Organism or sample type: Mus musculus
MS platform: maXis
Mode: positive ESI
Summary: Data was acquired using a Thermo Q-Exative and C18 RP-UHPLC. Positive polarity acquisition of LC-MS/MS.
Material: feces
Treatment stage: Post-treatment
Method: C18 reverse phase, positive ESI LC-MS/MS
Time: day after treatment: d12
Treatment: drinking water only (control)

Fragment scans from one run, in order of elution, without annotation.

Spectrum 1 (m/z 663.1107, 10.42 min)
M/Z       I(rel) %
663.1011  100.0
117.0881  10.4
389.2443  8.2
87.0426   7.4
447.2821  6.6
115.0724  5.5
409.2544  5.5
433.2694  5.3
505.3219  5.0
233.1707  4.7
621.4004  4.6
157.1188  4.4
563.3738  4.2
99.0784   4.0
371.2354  4.0
438.2759  3.8
607.3856  3.6
489.3090  3.4
166.1247  3.4
467.2943  3.4
380.2347  3.3
175.1294  3.2

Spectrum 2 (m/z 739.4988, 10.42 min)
M/Z       I(rel) %
99.0790   100.0
563.3660  96.3
679.4495  80.0
692.1146  76.7
313.1920  70.3
461.7785  70.3
435.2503  69.8
117.0877  69.2
505.3234  69.0
175.1312  68.2
736.4783  66.6
389.2435  58.9
497.3138  55.3
461.2772  52.2
737.4860  51.2
377.2038  50.6
496.3154  50.4
432.2613  50.2
233.1713  49.2
680.4446  47.2
490.3040  47.0
665.4321  47.0

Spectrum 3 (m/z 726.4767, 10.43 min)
M/Z       I(rel) %
726.4753  100.0
117.0890  5.1
175.1282  4.7
482.3058  4.2
723.4628  3.5
389.2407  3.5
695.4411  3.4
424.2598  3.4
447.2820  3.4
402.2531  3.3
366.2200  3.1
157.1185  3.0
467.2901  3.0
677.4480  3.0
535.3366  2.8
419.2551  2.7
446.2754  2.7
549.3477  2.6
621.4125  2.6
417.7567  2.5
496.8207  2.5
409.2560  2.4

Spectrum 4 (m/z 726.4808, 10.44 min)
M/Z       I(rel) %
726.4780  100.0
175.1308  3.8
447.2846  3.6
621.4023  3.0
505.3248  2.6
133.0830  2.6
439.2690  2.6
677.4448  2.4
651.4149  2.4
468.2924  2.3
679.4483  2.3
709.4633  2.3
375.2270  2.3
453.2846  2.2
417.2586  2.1
233.1740  2.1
117.0890  2.1
366.2224  2.0
579.3788  2.0
409.2596  2.0
565.3459  1.9
380.2380  1.9

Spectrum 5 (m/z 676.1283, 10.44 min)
M/Z       I(rel) %
447.2859  100.0
477.2979  71.7
409.2580  69.3
563.3650  64.2
371.2321  62.4
424.2651  62.3
117.0903  61.0
621.4078  59.4
419.2546  58.9
351.2174  52.3
467.2957  51.7
453.2858  51.6
622.4055  49.9
505.3273  49.5
593.3696  46.8
540.3419  46.3
361.2120  43.6
389.2447  42.6
313.1933  41.8
651.4138  41.8
438.2799  39.7
467.8036  38.8

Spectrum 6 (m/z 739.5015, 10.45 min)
M/Z       I(rel) %
117.0894  100.0
447.2833  93.2
737.4841  82.8
115.0742  80.3
490.3057  79.4
409.2607  72.9
432.2634  70.3
468.2919  64.7
403.2405  64.5
389.2426  62.9
461.2819  62.7
548.3409  62.5
99.0784   61.8
621.4064  60.7
577.3690  60.2
679.4506  59.1
438.2837  58.6
505.3303  57.5
667.4135  57.5
380.2361  53.8
692.4649  53.6
233.1687  52.7

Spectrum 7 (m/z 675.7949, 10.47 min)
M/Z       I(rel) %
117.0888  100.0
447.2888  92.9
477.2943  88.8
389.2446  78.4
651.4216  77.9
453.2853  70.8
424.2602  64.3
505.3216  61.7
205.1427  57.9
433.2686  57.6
402.2520  55.4
361.2143  53.8
395.2415  51.3
563.3674  51.0
438.2798  50.6
482.3083  49.7
489.3118  48.1
621.4105  47.6
373.2294  46.7
366.2205  45.6
362.2211  45.1
482.8037  44.9

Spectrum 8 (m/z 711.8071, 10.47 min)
M/Z       I(rel) %
711.8041  100.0
389.2448  4.6
463.2807  4.3
663.1080  4.1
380.2419  3.8
503.3093  3.7
505.3263  3.7
447.2854  3.6
504.8203  3.0
371.2350  3.0
540.8438  2.8
679.4460  2.7
504.3226  2.6
99.0781   2.6
477.2983  2.5
651.4213  2.5
402.2494  2.5
115.0721  2.4
621.4105  2.4
117.0898  2.4
663.4343  2.4
431.2744  2.3

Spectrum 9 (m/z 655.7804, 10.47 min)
M/Z       I(rel) %
389.2477  100.0
447.2866  87.9
117.0881  77.9
433.2735  77.9
460.2936  74.5
373.2347  70.8
505.3278  70.5
467.3008  68.8
621.4100  65.4
409.2615  65.0
375.2301  61.4
491.3126  59.9
431.2696  59.5
438.7850  55.1
549.3569  52.1
351.2230  50.1
489.3102  49.0
344.2122  48.3
380.2421  48.0
402.7566  46.0
175.1303  43.4
402.2521  41.6

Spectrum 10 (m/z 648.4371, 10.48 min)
M/Z       I(rel) %
648.4329  100.0
447.2855  9.8
389.2465  8.6
621.4130  7.8
505.3285  7.6
409.2613  6.5
175.1308  6.4
563.3711  6.2
115.0729  5.0
117.0891  4.9
380.2435  4.5
313.1953  4.2
438.2770  4.1
429.2757  3.9
157.1199  3.8
467.8030  3.7
525.3481  3.6
331.2063  3.5
554.3579  3.5
371.2365  3.4
351.2223  3.4
467.3015  3.2

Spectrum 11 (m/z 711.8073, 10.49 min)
M/Z       I(rel) %
711.8058  100.0
447.2840  4.4
475.2996  3.9
175.1312  3.6
117.0883  3.5
108.0827  3.4
679.4547  3.4
389.2477  3.1
482.3061  2.9
433.2720  2.7
505.3263  2.5
621.4087  2.5
695.4487  2.5
186.1210  2.4
504.3198  2.3
417.7625  2.2
417.2566  2.0
409.2560  2.0
115.0739  1.9
313.1945  1.8
663.0992  1.8
547.3513  1.8

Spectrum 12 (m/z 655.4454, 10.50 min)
M/Z       I(rel) %
431.2715  100.0
433.2698  82.8
460.2932  77.3
431.7716  73.0
447.2867  69.4
489.3114  65.1
402.2533  64.1
373.2338  59.9
389.2480  55.4
409.2616  55.2
117.0899  54.2
380.2392  53.2
331.2028  50.7
491.3138  49.6
505.3284  48.8
438.2842  46.4
409.7661  45.6
467.3030  45.2
175.1311  44.8
549.3525  43.7
518.3347  42.8
313.1970  42.3

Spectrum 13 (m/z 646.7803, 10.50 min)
M/Z       I(rel) %
505.3248  100.0
621.4084  91.6
389.2462  79.5
447.2863  79.5
409.2595  73.2
496.3245  71.1
438.2783  58.9
563.3665  58.4
331.2051  49.0
175.1310  47.5
380.2375  44.3
409.7632  41.3
108.0845  41.2
117.0891  40.8
438.7811  39.5
622.4094  38.7
313.1947  37.9
351.2188  35.3
467.3008  34.5
525.8456  33.9
157.0985  31.1
380.7455  29.5

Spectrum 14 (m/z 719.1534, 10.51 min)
M/Z       I(rel) %
663.1053  100.0
662.7709  99.7
439.2714  93.8
663.4427  69.3
410.2514  54.5
438.7859  49.9
621.4083  48.6
468.2900  47.5
447.2839  46.5
333.1825  46.0
233.1747  45.5
526.3413  45.5
717.1282  45.0
352.2100  44.3
117.0914  43.6
439.7777  43.4
389.2459  42.9
525.3401  42.4
380.2379  42.3
175.1293  42.1
584.3740  41.9
497.8193  40.0

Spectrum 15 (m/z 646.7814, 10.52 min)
M/Z       I(rel) %
389.2467  100.0
447.2889  84.0
438.2815  78.2
409.2622  70.2
621.4095  65.7
505.3293  62.9
117.0899  59.9
175.1318  51.8
563.3681  49.9
496.8226  43.9
467.3021  43.3
496.3241  40.6
525.3442  38.6
467.8086  37.2
438.7822  35.9
186.1222  31.4
506.3343  30.8
313.1944  30.5
409.7686  30.5
331.2071  30.1
554.3650  29.5
371.2381  28.4

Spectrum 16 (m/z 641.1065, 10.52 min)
M/Z       I(rel) %
447.2852  100.0
505.3295  78.6
389.2467  77.0
467.3047  73.9
438.2827  62.8
409.2597  62.4
313.1979  49.3
117.0894  44.1
496.3194  43.2
380.2406  41.9
409.7619  40.5
621.4100  40.0
554.8620  37.8
563.3702  37.5
380.7393  37.1
215.1394  36.4
438.7817  35.2
175.1310  34.1
186.1225  33.7
448.2899  33.5
233.1726  32.2
390.2474  30.7

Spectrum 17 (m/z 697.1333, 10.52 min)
M/Z       I(rel) %
697.1313  100.0
447.2877  6.1
511.3277  4.9
117.0899  4.5
679.4518  4.5
419.2591  4.4
438.2889  4.4
648.0948  4.4
409.2605  4.0
453.2896  4.0
175.1288  3.9
453.7890  3.9
408.2564  3.8
680.4578  3.7
389.2487  3.6
648.4308  3.5
186.1223  3.4
511.8282  3.4
424.2684  3.3
108.0855  3.2
489.3148  3.2
115.0734  3.1

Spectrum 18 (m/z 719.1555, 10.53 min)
M/Z       I(rel) %
662.7766  100.0
663.4406  91.1
663.1105  88.0
696.7968  83.7
389.2459  78.4
468.8007  71.0
351.2228  68.6
447.2874  68.1
439.2723  67.6
177.1116  67.4
117.0896  60.7
410.2527  58.7
468.2875  58.1
233.1717  56.3
133.0849  55.2
621.4089  54.7
467.2979  52.7
175.1321  52.5
409.2628  52.1
663.7691  52.1
186.1220  51.8
449.2662  49.2

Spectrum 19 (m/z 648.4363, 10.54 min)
M/Z       I(rel) %
648.4365  100.0
447.2885  5.4
409.2620  4.9
438.2849  4.2
621.4164  3.7
505.3299  3.7
496.3232  3.3
389.2474  3.1
467.3044  3.1
380.2421  2.6
351.2215  2.3
380.7432  2.2
563.3727  2.0
429.2794  1.9
117.0895  1.8
467.8051  1.8
645.9227  1.7
313.1976  1.7
645.4214  1.5
645.6691  1.5
175.1325  1.5
438.7837  1.4

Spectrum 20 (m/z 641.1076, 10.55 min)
M/Z       I(rel) %
389.2468  100.0
409.2639  96.4
447.2899  80.3
438.2819  75.8
380.2447  67.6
351.2215  65.2
467.3045  59.7
371.2375  59.4
505.3287  58.8
438.7846  58.7
563.3708  56.2
409.7676  55.8
621.4113  55.5
496.3267  52.9
175.1310  49.3
390.2521  42.0
117.0893  38.9
525.3437  38.5
115.0752  37.0
400.2564  36.1
468.3064  35.6
342.2178  34.7

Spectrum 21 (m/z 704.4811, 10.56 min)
M/Z       I(rel) %
648.4375  100.0
648.0978  94.8
447.2895  88.0
446.2786  70.8
389.2477  70.1
496.3195  66.6
446.7839  66.1
679.4486  62.0
359.2200  58.8
405.2432  53.4
562.3677  52.5
244.1631  52.1
463.2845  49.7
475.2983  49.1
417.2592  48.1
388.2391  47.5
504.3249  46.6
186.1229  44.9
117.0892  43.9
521.3229  41.7
505.3253  41.0
504.8214  39.5

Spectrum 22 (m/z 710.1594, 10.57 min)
M/Z       I(rel) %
389.2466  100.0
475.3033  98.7
380.2406  90.9
679.4542  90.3
504.3244  81.2
563.3720  75.8
446.2810  73.5
695.4528  72.2
388.2395  71.6
621.4138  68.9
662.7794  68.2
347.2071  67.8
447.2909  65.3
405.2455  64.4
579.3634  62.9
521.3284  62.3
505.3334  61.9
467.3053  55.3
637.4070  55.1
696.4536  54.5
359.2208  51.7
215.1456  51.1

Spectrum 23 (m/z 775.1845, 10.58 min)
M/Z       I(rel) %
775.1829  100.0
696.7982  5.2
410.2549  3.6
697.1580  3.5
454.2795  3.5
621.4140  3.4
726.8234  3.4
711.4660  3.1
483.2962  3.0
773.6699  3.0
679.4542  3.0
117.0911  2.9
737.4945  2.9
173.0991  2.9
438.2919  2.8
727.4858  2.7
447.2925  2.7
365.2183  2.6
519.8494  2.6
89.0589   2.6
461.7816  2.5
301.1790  2.5

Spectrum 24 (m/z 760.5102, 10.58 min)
M/Z       I(rel) %
760.5090  100.0
711.8138  11.9
712.1412  7.1
711.4787  6.0
712.4833  4.1
133.0883  4.0
569.3683  3.8
405.2410  3.6
751.9952  3.6
482.8030  3.5
438.2856  3.5
424.2690  3.4
737.4970  3.4
497.3225  3.2
696.7937  3.2
432.2735  3.2
593.3924  3.1
540.3482  3.0
175.1348  2.9
453.2954  2.9
447.2901  2.9
417.7568  2.8

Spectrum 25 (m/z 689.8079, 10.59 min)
M/Z       I(rel) %
511.3324  100.0
117.0899  74.5
366.2261  57.6
482.3058  55.4
424.2679  55.2
496.3251  52.5
395.2484  51.3
438.7861  50.0
467.3067  49.9
505.3370  46.8
389.2511  46.0
361.2214  43.9
477.3007  43.5
447.2869  41.1
431.2795  40.4
438.2840  39.4
453.7888  39.0
186.1254  38.6
409.2667  38.6
380.2415  38.3
419.2570  35.6
337.2066  34.5

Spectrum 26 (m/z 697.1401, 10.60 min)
M/Z       I(rel) %
697.1392  100.0
447.2917  3.0
505.3295  2.2
389.2505  2.1
621.4167  2.0
117.0916  1.7
361.2196  1.7
482.3150  1.7
648.4464  1.7
453.2921  1.6
380.2465  1.6
511.3353  1.6
99.0807   1.6
409.2701  1.6
419.2591  1.5
438.2862  1.5
424.2712  1.5
511.8347  1.5
395.2480  1.4
467.3073  1.4
679.4603  1.4
651.4272  1.3

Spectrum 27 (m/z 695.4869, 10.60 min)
M/Z       I(rel) %
409.2666  100.0
648.4385  94.1
389.2505  92.9
453.2929  82.7
447.2923  78.4
467.3108  75.1
482.8140  74.6
424.2710  74.2
505.3356  69.6
477.3018  64.5
563.3747  64.3
679.4569  60.1
482.3127  58.5
438.2859  55.8
511.3317  54.2
648.1053  49.5
496.8290  49.0
419.2621  48.9
693.4593  47.5
175.1330  47.1
593.3865  45.4
651.4262  44.2

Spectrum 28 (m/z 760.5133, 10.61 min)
M/Z       I(rel) %
760.5125  100.0
711.8140  5.3
712.1490  5.1
461.7888  4.9
117.0929  2.9
697.1388  2.9
475.3042  2.8
511.3411  2.7
175.1344  2.6
711.4738  2.6
391.2321  2.6
448.2931  2.6
606.3976  2.6
453.2910  2.5
446.2920  2.5
377.2137  2.4
395.2405  2.4
99.0786   2.4
177.1169  2.4
665.4385  2.4
563.3752  2.3
313.1966  2.3

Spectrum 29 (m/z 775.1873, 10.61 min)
M/Z       I(rel) %
775.1891  100.0
541.8446  4.4
396.2399  4.1
496.3226  4.1
454.7755  3.8
769.4829  3.8
99.0794   3.7
447.2945  3.4
351.2258  3.3
389.2487  3.2
338.1898  3.2
680.4655  3.2
737.5003  3.2
425.2552  3.0
696.8097  3.0
483.3001  3.0
525.8443  2.9
467.3013  2.8
215.1448  2.8
313.1958  2.7
648.4389  2.7
726.4877  2.6

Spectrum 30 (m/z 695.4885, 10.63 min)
M/Z       I(rel) %
389.2535  100.0
447.2905  84.7
424.2686  83.1
505.3358  80.9
648.1060  69.3
453.2933  65.2
482.3146  63.9
467.3109  57.8
395.2513  55.8
621.4200  54.9
511.8346  53.4
693.4560  53.4
679.4586  49.4
117.0913  49.1
453.7958  48.2
607.4022  46.1
540.3589  45.3
371.2410  44.7
99.0799   40.2
569.3747  39.9
651.4288  39.3
563.3751  38.6
